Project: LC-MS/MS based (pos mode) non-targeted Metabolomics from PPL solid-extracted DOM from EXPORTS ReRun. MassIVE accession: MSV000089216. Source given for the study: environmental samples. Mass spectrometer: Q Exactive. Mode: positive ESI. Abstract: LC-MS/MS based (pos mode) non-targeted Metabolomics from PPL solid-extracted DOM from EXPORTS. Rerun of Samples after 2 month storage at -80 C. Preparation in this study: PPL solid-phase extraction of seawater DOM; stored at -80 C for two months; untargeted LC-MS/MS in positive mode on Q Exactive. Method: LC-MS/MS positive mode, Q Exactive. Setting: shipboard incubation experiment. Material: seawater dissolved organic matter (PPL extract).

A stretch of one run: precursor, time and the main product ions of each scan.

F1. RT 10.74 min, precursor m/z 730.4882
# VS (over 70%)
183.1622, 74.0970
# M (10 to 30%)
185.1593, 147.1856
# W (up to 10%)
403.2906, 401.2923, 294.2251, 292.2280, 217.9831, 184.1653, 57.0707

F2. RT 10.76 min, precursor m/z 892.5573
# VS (over 70%)
183.1622, 74.0971
# M (10 to 30%)
403.2902, 401.2936, 185.1595, 147.1854
# W (up to 10%)
303.3231, 294.2220, 292.2278, 209.1490, 130.8717

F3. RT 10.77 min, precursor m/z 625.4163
# VS (over 70%)
74.0970
# S (30 to 70%)
185.1595
# M (10 to 30%)
183.1624, 147.1855
# W (up to 10%)
621.5033, 395.9691, 303.3222, 219.0596, 75.1001, 57.0706

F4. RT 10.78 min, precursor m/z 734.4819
# VS (over 70%)
74.0970
# S (30 to 70%)
185.1592, 183.1623
# M (10 to 30%)
147.1857
# W (up to 10%)
405.2875, 303.3416, 294.2241, 292.2285, 217.1850, 217.1581, 186.1624, 184.1655, 75.1003, 57.0707

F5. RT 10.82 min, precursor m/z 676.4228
# VS (over 70%)
74.0970
# S (30 to 70%)
183.1623
# M (10 to 30%)
185.1590
# W (up to 10%)
404.8596, 341.0445, 302.1711, 289.7916, 248.9035, 147.1852, 102.9615, 98.9262, 58.9254

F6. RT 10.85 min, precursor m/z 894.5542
# VS (over 70%)
183.1623, 74.0970
# M (10 to 30%)
403.2906, 401.2933, 185.1593, 147.1855
# W (up to 10%)
672.8940, 616.9049, 405.2861, 294.2250, 292.2285, 218.0094, 184.1653, 75.1003

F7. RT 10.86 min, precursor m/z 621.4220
# VS (over 70%)
74.0970
# S (30 to 70%)
183.1622
# M (10 to 30%)
358.2355, 185.1593, 147.1856
# W (up to 10%)
381.2539, 340.2691, 340.2245, 322.2586, 217.9089, 57.0706

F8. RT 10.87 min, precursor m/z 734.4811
# VS (over 70%)
74.0970
# S (30 to 70%)
185.1593, 183.1623
# M (10 to 30%)
147.1856
# W (up to 10%)
477.7890, 405.2890, 403.2945, 294.2253, 292.2283, 221.1295, 186.1622, 184.1657, 75.1007, 57.0705

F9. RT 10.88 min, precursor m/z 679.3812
# VS (over 70%)
132.0551, 74.0970
# M (10 to 30%)
241.1206, 205.1443, 183.1625, 134.0522
# W (up to 10%)
352.1841, 350.1862, 303.3438, 243.1183, 207.1417, 185.1595, 147.1858, 96.0787

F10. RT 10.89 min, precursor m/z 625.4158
# VS (over 70%)
74.0970
# S (30 to 70%)
185.1593
# M (10 to 30%)
183.1625
# W (up to 10%)
436.2971, 370.1471, 303.3341, 230.1413, 184.1653, 147.1857, 81.0208, 75.1005, 57.0707

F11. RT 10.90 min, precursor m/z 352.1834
# VS (over 70%)
74.0970
# S (30 to 70%)
132.0552
# M (10 to 30%)
134.0518, 96.0787

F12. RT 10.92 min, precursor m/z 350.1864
# VS (over 70%)
74.0970
# S (30 to 70%)
132.0550
# M (10 to 30%)
96.0788
# W (up to 10%)
340.2676, 313.3746, 303.3389, 183.1793, 94.8915, 82.9451, 80.9481

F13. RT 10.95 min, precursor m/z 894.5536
# VS (over 70%)
183.1621, 74.0970
# S (30 to 70%)
185.1592
# M (10 to 30%)
403.2890, 401.2927, 218.0117, 147.1854
# W (up to 10%)
405.2831, 303.3389, 294.2243, 292.2263, 276.8741, 240.7417

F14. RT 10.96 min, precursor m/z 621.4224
# VS (over 70%)
74.0970
# S (30 to 70%)
183.1622
# M (10 to 30%)
185.1593, 147.1857
# W (up to 10%)
57.0707

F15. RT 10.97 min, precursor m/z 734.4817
# VS (over 70%)
74.0970
# S (30 to 70%)
185.1592, 183.1623
# M (10 to 30%)
147.1858
# W (up to 10%)
475.2551, 405.2857, 403.2932, 363.3840, 294.2252, 292.2289, 186.1633, 184.1653, 75.1003, 57.0705

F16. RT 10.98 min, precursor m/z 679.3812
# VS (over 70%)
132.0551, 74.0970
# M (10 to 30%)
241.1203, 217.0385, 205.1442, 183.1622, 134.0520
# W (up to 10%)
352.1840, 350.1866, 243.1189, 207.1418, 185.1593, 147.1857, 96.0788

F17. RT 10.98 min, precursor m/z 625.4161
# VS (over 70%)
74.0970
# S (30 to 70%)
185.1593
# M (10 to 30%)
183.1619, 147.1855
# W (up to 10%)
356.8104, 303.3296, 251.7484, 218.8780, 75.1003, 69.0791

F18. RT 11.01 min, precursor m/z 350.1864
# VS (over 70%)
132.0551, 74.0970
# M (10 to 30%)
96.0787
# W (up to 10%)
303.3297, 184.8882, 70.0469

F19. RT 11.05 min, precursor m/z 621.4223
# VS (over 70%)
74.0970
# S (30 to 70%)
183.1622
# M (10 to 30%)
185.1592
# W (up to 10%)
147.1856, 57.0706

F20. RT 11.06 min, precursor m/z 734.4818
# VS (over 70%)
74.0970
# S (30 to 70%)
185.1593, 183.1623
# M (10 to 30%)
147.1857
# W (up to 10%)
405.2892, 403.2904, 303.3330, 294.2257, 217.9650, 217.9380, 186.1629, 184.1652, 75.1003, 57.0705

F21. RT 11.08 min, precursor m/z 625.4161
# VS (over 70%)
74.0971
# S (30 to 70%)
185.1594
# M (10 to 30%)
183.1621, 147.1857
# W (up to 10%)
303.3381, 263.2751, 184.1648, 75.1003

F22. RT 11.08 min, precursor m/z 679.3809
# VS (over 70%)
74.0970
# S (30 to 70%)
132.0551
# M (10 to 30%)
183.1621, 134.0524
# W (up to 10%)
352.1835, 303.3319, 243.1172, 241.1214, 205.1448, 185.1588, 147.1856, 142.1593, 96.0786, 57.0705

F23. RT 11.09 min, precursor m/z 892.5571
# VS (over 70%)
183.1622, 74.0970
# M (10 to 30%)
403.2906, 401.2914, 218.0309, 185.1588, 147.1857
# W (up to 10%)
449.3746, 372.7778, 361.7740, 303.3481, 292.2293, 259.1276, 110.0874

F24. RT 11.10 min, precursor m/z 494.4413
# VS (over 70%)
74.0970
# M (10 to 30%)
57.0705
# W (up to 10%)
303.3117

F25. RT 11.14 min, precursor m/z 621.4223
# VS (over 70%)
74.0970
# S (30 to 70%)
183.1622
# M (10 to 30%)
185.1591, 147.1855
# W (up to 10%)
218.1075, 57.0706

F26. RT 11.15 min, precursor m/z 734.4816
# VS (over 70%)
74.0970
# S (30 to 70%)
185.1593, 183.1622
# M (10 to 30%)
147.1853
# W (up to 10%)
403.2930, 303.3495, 303.3151, 296.2241, 294.2250, 217.0448, 217.0177, 184.1658, 75.1004, 72.9659

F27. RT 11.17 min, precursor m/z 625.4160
# VS (over 70%)
74.0971
# S (30 to 70%)
185.1592
# M (10 to 30%)
183.1626
# W (up to 10%)
223.9199, 223.8990, 175.8771, 154.1231, 149.8391, 147.1850, 85.0575, 75.1005

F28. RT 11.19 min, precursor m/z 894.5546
# VS (over 70%)
183.1622, 74.0970
# S (30 to 70%)
185.1592
# M (10 to 30%)
403.2878, 401.2961, 147.1860
# W (up to 10%)
586.7388, 423.8585, 405.2865, 386.1427, 294.2281, 292.2280, 189.1912

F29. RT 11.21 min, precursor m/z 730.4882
# VS (over 70%)
183.1623, 74.0970
# M (10 to 30%)
185.1594, 147.1857
# W (up to 10%)
403.2904, 401.2929, 294.2240, 292.2280, 219.1240

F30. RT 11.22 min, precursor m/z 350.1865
# VS (over 70%)
74.0971
# S (30 to 70%)
132.0551
# M (10 to 30%)
220.0810, 96.0788
# W (up to 10%)
303.3352, 223.7856, 223.1248, 80.9484

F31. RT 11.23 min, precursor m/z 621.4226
# VS (over 70%)
74.0970
# S (30 to 70%)
183.1623
# M (10 to 30%)
185.1593
# W (up to 10%)
147.1857, 57.0706

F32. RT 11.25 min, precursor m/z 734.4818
# VS (over 70%)
74.0970
# S (30 to 70%)
185.1591, 183.1624
# M (10 to 30%)
219.7625, 147.1856
# W (up to 10%)
525.8236, 362.6644, 275.0035, 237.9559, 178.0175, 63.9989

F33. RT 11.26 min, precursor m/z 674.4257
# VS (over 70%)
74.0970
# S (30 to 70%)
217.9060, 183.1621
# M (10 to 30%)
185.1598
# W (up to 10%)
372.1285, 303.3461, 303.3127, 234.8685, 157.1917, 154.8192, 147.1857, 69.9807

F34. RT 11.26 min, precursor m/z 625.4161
# VS (over 70%)
74.0971
# S (30 to 70%)
185.1591
# M (10 to 30%)
217.2600, 183.1629
# W (up to 10%)
590.8920, 582.9920, 547.7446, 523.7344, 261.0330, 147.1852, 98.0209

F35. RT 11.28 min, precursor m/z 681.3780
# VS (over 70%)
74.0970
# S (30 to 70%)
132.0551
# M (10 to 30%)
183.1616, 134.0520
# W (up to 10%)
352.1837, 303.3250, 205.1441, 96.0786, 80.9482, 62.0878

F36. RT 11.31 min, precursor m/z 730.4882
# VS (over 70%)
183.1623, 74.0970
# M (10 to 30%)
219.0969, 185.1586, 147.1856
# W (up to 10%)
622.8995, 303.3448, 300.1440, 238.1775, 110.9337, 97.9610, 60.9876

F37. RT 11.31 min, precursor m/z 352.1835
# VS (over 70%)
74.0970
# S (30 to 70%)
132.0553
# M (10 to 30%)
134.0523, 96.0784, 80.9481
# W (up to 10%)
173.1061, 82.9450, 57.0706

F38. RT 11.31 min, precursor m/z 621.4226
# VS (over 70%)
74.0970
# S (30 to 70%)
183.1622
# M (10 to 30%)
185.1595, 147.1858
# W (up to 10%)
528.3826, 219.1489, 219.1232, 209.8483, 197.9214, 134.8763, 70.0709

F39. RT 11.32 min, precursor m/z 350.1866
# VS (over 70%)
74.0970
# S (30 to 70%)
132.0552
# M (10 to 30%)
217.8707, 96.0788, 80.9482
# W (up to 10%)
319.9486, 266.7611

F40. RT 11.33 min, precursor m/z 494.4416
# VS (over 70%)
74.0970
# M (10 to 30%)
303.3263, 57.0707
# W (up to 10%)
279.2016, 80.9481

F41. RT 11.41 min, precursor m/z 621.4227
# VS (over 70%)
74.0970
# S (30 to 70%)
183.1620
# M (10 to 30%)
185.1593
# W (up to 10%)
303.3458, 147.1858

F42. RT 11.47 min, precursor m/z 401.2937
# VS (over 70%)
74.0970
# M (10 to 30%)
183.1624, 80.9484
# W (up to 10%)
303.3259, 147.1855, 113.9931, 90.9771, 75.0303, 57.0705

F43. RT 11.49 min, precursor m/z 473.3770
# VS (over 70%)
74.0970
# S (30 to 70%)
357.1468, 217.0652
# M (10 to 30%)
303.3224, 217.0916, 80.9483
# W (up to 10%)
383.7459

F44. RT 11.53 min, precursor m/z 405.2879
# VS (over 70%)
74.0970
# M (10 to 30%)
217.8139, 185.1590
# W (up to 10%)
338.8233, 303.3355, 298.8188, 264.2865, 183.1633, 148.9161, 82.9452, 80.9484

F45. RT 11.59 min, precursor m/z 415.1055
# VS (over 70%)
357.1469
# S (30 to 70%)
218.1524
# M (10 to 30%)
303.3247, 80.9485
# W (up to 10%)
346.1474, 276.1719, 225.9685, 170.8855, 123.9991, 92.9543, 89.0700, 82.9453, 74.0969, 55.0655

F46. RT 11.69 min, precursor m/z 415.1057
# VS (over 70%)
357.1471
# M (10 to 30%)
219.2799, 80.9484
# W (up to 10%)
398.1754, 303.3229, 264.2639, 82.9456

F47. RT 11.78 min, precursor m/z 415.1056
# VS (over 70%)
357.1468
# M (10 to 30%)
219.1017, 219.0774, 80.9484
# W (up to 10%)
348.1409, 335.1729, 312.8427, 303.3224, 90.9769, 82.9452

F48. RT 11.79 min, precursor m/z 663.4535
# VS (over 70%)
495.2660, 439.2033
# S (30 to 70%)
551.3275, 383.1406, 327.0779, 57.0705
# M (10 to 30%)
218.1966
# W (up to 10%)
663.4603, 607.3845, 439.2719, 251.0473, 80.9483, 74.0970, 55.0283

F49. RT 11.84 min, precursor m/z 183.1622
# VS (over 70%)
74.0970
# M (10 to 30%)
131.9743, 113.9640, 57.0706
# W (up to 10%)
159.9696, 154.9912, 153.8705, 141.9583, 118.1400, 72.9376, 56.9428

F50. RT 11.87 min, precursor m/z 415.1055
# VS (over 70%)
357.1470
# M (10 to 30%)
218.2484, 82.9454, 80.9484
# W (up to 10%)
303.3272, 146.9085, 85.0245

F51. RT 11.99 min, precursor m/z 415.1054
# VS (over 70%)
357.1467
# M (10 to 30%)
217.2701, 80.9483
# W (up to 10%)
357.1883, 303.3255, 248.2391, 137.1149, 90.9767, 82.9454, 51.0002

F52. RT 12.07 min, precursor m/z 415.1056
# VS (over 70%)
357.1469
# M (10 to 30%)
80.9485
# W (up to 10%)
200.9091, 82.9454, 80.9438

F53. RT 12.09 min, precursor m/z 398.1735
# VS (over 70%)
357.1476
# M (10 to 30%)
217.9255, 217.8994
# W (up to 10%)
303.3181, 161.1704, 103.9579, 74.0967

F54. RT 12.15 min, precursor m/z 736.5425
# VS (over 70%)
74.0970
# M (10 to 30%)
495.2647, 357.1470, 303.3379, 142.1586, 57.0706
# W (up to 10%)
438.3436, 353.0591

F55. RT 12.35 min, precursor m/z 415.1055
# VS (over 70%)
357.1468
# S (30 to 70%)
80.9484
# M (10 to 30%)
217.8753, 217.8484
# W (up to 10%)
303.3224, 269.0640, 202.1051, 95.1168, 82.9455

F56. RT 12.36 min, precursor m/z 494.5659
# VS (over 70%)
494.5650
# M (10 to 30%)
270.3145, 74.0970
# W (up to 10%)
359.1440, 358.1494, 303.3302, 170.9665, 146.9456, 81.9791, 71.0863, 70.9043, 57.9905, 57.0707, 54.9504

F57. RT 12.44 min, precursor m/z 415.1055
# VS (over 70%)
357.1468
# M (10 to 30%)
80.9484
# W (up to 10%)
357.0963, 346.8307, 218.9187, 82.9453

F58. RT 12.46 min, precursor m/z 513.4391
# VS (over 70%)
513.4394
# M (10 to 30%)
217.0229, 216.9956, 89.0601
# W (up to 10%)
448.1524, 435.0254, 303.3166, 59.9336, 57.0475

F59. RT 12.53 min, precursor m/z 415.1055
# VS (over 70%)
357.1471
# M (10 to 30%)
217.8853, 217.8583, 80.9484
# W (up to 10%)
303.3399, 90.9768, 82.9450

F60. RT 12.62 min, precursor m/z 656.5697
# VS (over 70%)
656.5698
# S (30 to 70%)
375.2988
# M (10 to 30%)
457.3780, 303.3303
# W (up to 10%)
308.8704, 223.9404, 180.0805, 153.0870, 104.9791, 74.0970, 65.0073
